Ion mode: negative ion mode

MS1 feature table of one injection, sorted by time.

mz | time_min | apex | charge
178.982 | 9.89 | 2.0e1 | -
584.182 | 9.89 | 1.1e1 | -
113.930 | 9.90 | 9.1e0 | -
145.930 | 9.91 | 2.4e1 | -
485.283 | 9.91 | 2.3e1 | -
118.995 | 9.91 | 1.3e1 | -
206.975 | 9.92 | 3.3e1 | -
146.941 | 9.92 | 2.3e1 | -
531.271 | 9.93 | 2.4e1 | -
190.929 | 9.94 | 1.5e1 | -
173.930 | 9.94 | 6.7e0 | -
137.010 | 9.95 | 4.1e1 | -
125.932 | 9.95 | 3.3e1 | -
287.780 | 9.97 | 1.0e1 | -
112.986 | 9.98 | 1.2e1 | -
144.923 | 9.99 | 3.6e1 | -
183.014 | 9.99 | 1.0e1 | -
174.876 | 10.00 | 1.5e1 | -
339.213 | 10.00 | 8.3e0 | -
144.926 | 10.01 | 4.1e1 | -
162.986 | 10.01 | 1.9e1 | -
117.935 | 10.02 | 2.4e1 | -
118.931 | 10.05 | 1.6e1 | -
675.360 | 10.06 | 3.7e1 | -
114.936 | 10.06 | 2.1e1 | -
145.934 | 10.07 | 2.1e1 | -
172.867 | 10.07 | 1.7e1 | -
721.370 | 10.08 | 2.5e1 | -
187.985 | 10.08 | 7.1e0 | -
125.877 | 10.08 | 6.1e0 | -
721.353 | 10.09 | 3.5e1 | -
101.942 | 10.09 | 1.9e1 | -
190.928 | 10.10 | 1.2e1 | -
173.875 | 10.11 | 2.3e1 | -
200.860 | 10.11 | 1.4e1 | -
103.922 | 10.11 | 1.8e1 | -
198.868 | 10.11 | 8.1e0 | -
144.923 | 10.12 | 3.3e1 | -
117.931 | 10.12 | 3.0e1 | -
199.856 | 10.12 | 1.1e1 | -
188.858 | 10.12 | 6.1e0 | -
187.851 | 10.13 | 1.4e1 | -
206.977 | 10.16 | 2.3e1 | -
178.983 | 10.16 | 9.1e0 | -
114.933 | 10.18 | 1.6e1 | -
118.937 | 10.20 | 1.5e1 | -
676.373 | 10.20 | 1.2e1 | -
187.980 | 10.20 | 6.5e0 | -
225.901 | 10.20 | 6.1e0 | -
210.951 | 10.20 | 5.1e0 | -
125.931 | 10.21 | 3.0e1 | -
117.927 | 10.21 | 2.6e1 | -
485.280 | 10.22 | 2.6e1 | -
531.273 | 10.23 | 2.1e1 | -
675.362 | 10.24 | 3.0e1 | -
174.876 | 10.24 | 1.9e1 | -
183.019 | 10.27 | 1.3e1 | -
270.860 | 10.27 | 7.1e0 | -
190.932 | 10.27 | 1.6e1 | -
218.870 | 10.27 | 1.1e1 | -
198.870 | 10.27 | 8.0e0 | -
272.787 | 10.30 | 1.1e1 | -
142.937 | 10.30 | 7.1e0 | -
117.931 | 10.33 | 3.7e1 | -
135.897 | 10.34 | 8.6e0 | -
125.876 | 10.34 | 8.1e0 | -
137.012 | 10.35 | 3.2e1 | -
174.873 | 10.37 | 1.5e1 | -
118.994 | 10.37 | 1.0e1 | -
216.865 | 10.37 | 7.1e0 | -
172.867 | 10.38 | 1.8e1 | -
146.941 | 10.38 | 1.2e1 | -
378.776 | 10.38 | 7.6e0 | -
145.932 | 10.38 | 2.3e1 | -
162.985 | 10.39 | 1.8e1 | -
187.854 | 10.39 | 1.2e1 | -
206.975 | 10.40 | 2.4e1 | -
112.987 | 10.40 | 9.1e0 | -
118.926 | 10.40 | 8.1e0 | -
147.891 | 10.40 | 5.1e0 | -
368.977 | 10.41 | 5.1e0 | -
144.925 | 10.43 | 3.4e1 | -
272.793 | 10.43 | 1.6e1 | -
199.853 | 10.43 | 1.4e1 | -
249.152 | 10.43 | 7.1e0 | -
103.922 | 10.45 | 1.5e1 | -
150.917 | 10.45 | 6.1e0 | -
144.926 | 10.46 | 3.0e1 | -
675.374 | 10.46 | 2.5e1 | -
183.017 | 10.46 | 1.0e1 | -
134.990 | 10.47 | 1.1e1 | -
218.980 | 10.48 | 7.1e0 | -
126.938 | 10.49 | 8.1e0 | -
135.901 | 10.49 | 6.1e0 | -
675.360 | 10.50 | 3.6e1 | -
721.367 | 10.50 | 2.4e1 | -
162.987 | 10.50 | 1.9e1 | -
112.983 | 10.50 | 9.4e0 | -
162.933 | 10.50 | 5.1e0 | -
176.858 | 10.51 | 6.1e0 | -
705.446 | 10.52 | 9.1e0 | -
128.931 | 10.52 | 5.1e0 | -
676.359 | 10.53 | 1.1e1 | -
114.932 | 10.53 | 1.1e1 | -
171.930 | 10.54 | 6.1e0 | -
218.875 | 10.54 | 1.2e1 | -
187.986 | 10.54 | 8.6e0 | -
127.929 | 10.54 | 5.1e0 | -
501.128 | 10.54 | 5.1e0 | -
235.927 | 10.55 | 9.1e0 | -
123.906 | 10.55 | 7.1e0 | -
118.930 | 10.56 | 1.7e1 | -
112.990 | 10.56 | 9.3e0 | -
188.858 | 10.56 | 5.1e0 | -
206.976 | 10.57 | 3.1e1 | -
145.932 | 10.60 | 2.2e1 | -
206.972 | 10.61 | 3.2e1 | -
183.013 | 10.61 | 1.3e1 | -
187.979 | 10.61 | 9.1e0 | -
118.926 | 10.62 | 1.2e1 | -
200.858 | 10.62 | 1.0e1 | -
173.873 | 10.63 | 1.5e1 | -
112.987 | 10.64 | 1.5e1 | -
129.940 | 10.64 | 5.1e0 | -
178.977 | 10.65 | 1.2e1 | -
171.877 | 10.65 | 6.7e0 | -
110.951 | 10.67 | 8.1e0 | -
198.871 | 10.67 | 8.1e0 | -
339.202 | 10.67 | 7.3e0 | -
119.000 | 10.67 | 6.7e0 | -
287.778 | 10.68 | 5.4e0 | -
143.985 | 10.68 | 5.1e0 | -
418.969 | 10.69 | 2.3e1 | -
162.987 | 10.69 | 1.6e1 | -
142.925 | 10.69 | 5.1e0 | -
118.995 | 10.70 | 1.1e1 | -
134.899 | 10.71 | 1.6e1 | -
118.926 | 10.71 | 1.1e1 | -
168.987 | 10.71 | 7.1e0 | -
206.975 | 10.72 | 2.5e1 | -
146.938 | 10.72 | 2.1e1 | -
125.930 | 10.74 | 3.2e1 | -
173.875 | 10.74 | 1.8e1 | -
485.292 | 10.76 | 1.0e1 | -
206.973 | 10.77 | 3.0e1 | -
173.870 | 10.79 | 1.8e1 | -
162.986 | 10.79 | 1.7e1 | -
146.941 | 10.82 | 2.3e1 | -
101.938 | 10.82 | 1.5e1 | -
126.932 | 10.82 | 8.0e0 | -
127.870 | 10.82 | 5.1e0 | -
113.927 | 10.82 | 7.4e0 | -
112.988 | 10.83 | 1.2e1 | -
200.858 | 10.84 | 1.0e1 | -
103.919 | 10.85 | 1.6e1 | -
183.013 | 10.85 | 1.1e1 | -
287.783 | 10.85 | 7.1e0 | -
144.924 | 10.86 | 3.5e1 | -
418.976 | 10.87 | 2.2e1 | -
134.991 | 10.87 | 1.4e1 | -
134.988 | 10.87 | 1.5e1 | -
129.933 | 10.87 | 5.1e0 | -
103.924 | 10.88 | 1.2e1 | -
146.938 | 10.89 | 1.7e1 | -
112.984 | 10.89 | 1.1e1 | -
134.898 | 10.91 | 1.6e1 | -
339.201 | 10.91 | 7.1e0 | -
137.013 | 10.93 | 3.4e1 | -
112.990 | 10.94 | 1.9e1 | -
217.866 | 10.94 | 1.3e1 | -
132.904 | 10.94 | 5.1e0 | -
135.906 | 10.95 | 1.1e1 | -
136.898 | 10.96 | 7.1e0 | -
102.950 | 10.97 | 3.3e1 | -
171.933 | 10.97 | 1.1e1 | -
118.995 | 10.97 | 1.0e1 | -
418.976 | 10.98 | 1.6e1 | -
173.934 | 10.98 | 1.1e1 | -
113.929 | 10.98 | 8.1e0 | -
145.928 | 11.00 | 1.8e1 | -
127.930 | 11.00 | 9.1e0 | -
146.941 | 11.01 | 1.5e1 | -
190.930 | 11.03 | 1.2e1 | -
114.941 | 11.04 | 1.9e1 | -
206.974 | 11.04 | 2.6e1 | -
118.933 | 11.04 | 1.5e1 | -
127.934 | 11.04 | 1.3e1 | -
112.985 | 11.04 | 1.0e1 | -
173.925 | 11.04 | 6.1e0 | -
103.920 | 11.05 | 1.3e1 | -
705.419 | 11.05 | 7.1e0 | -
118.995 | 11.08 | 1.1e1 | -
134.892 | 11.08 | 1.0e1 | -
101.949 | 11.09 | 9.4e0 | -
145.932 | 11.10 | 2.2e1 | -
134.896 | 11.11 | 1.3e1 | -
169.877 | 11.11 | 1.0e1 | -
118.932 | 11.12 | 1.9e1 | -
173.875 | 11.12 | 1.8e1 | -
297.149 | 11.12 | 1.3e1 | -
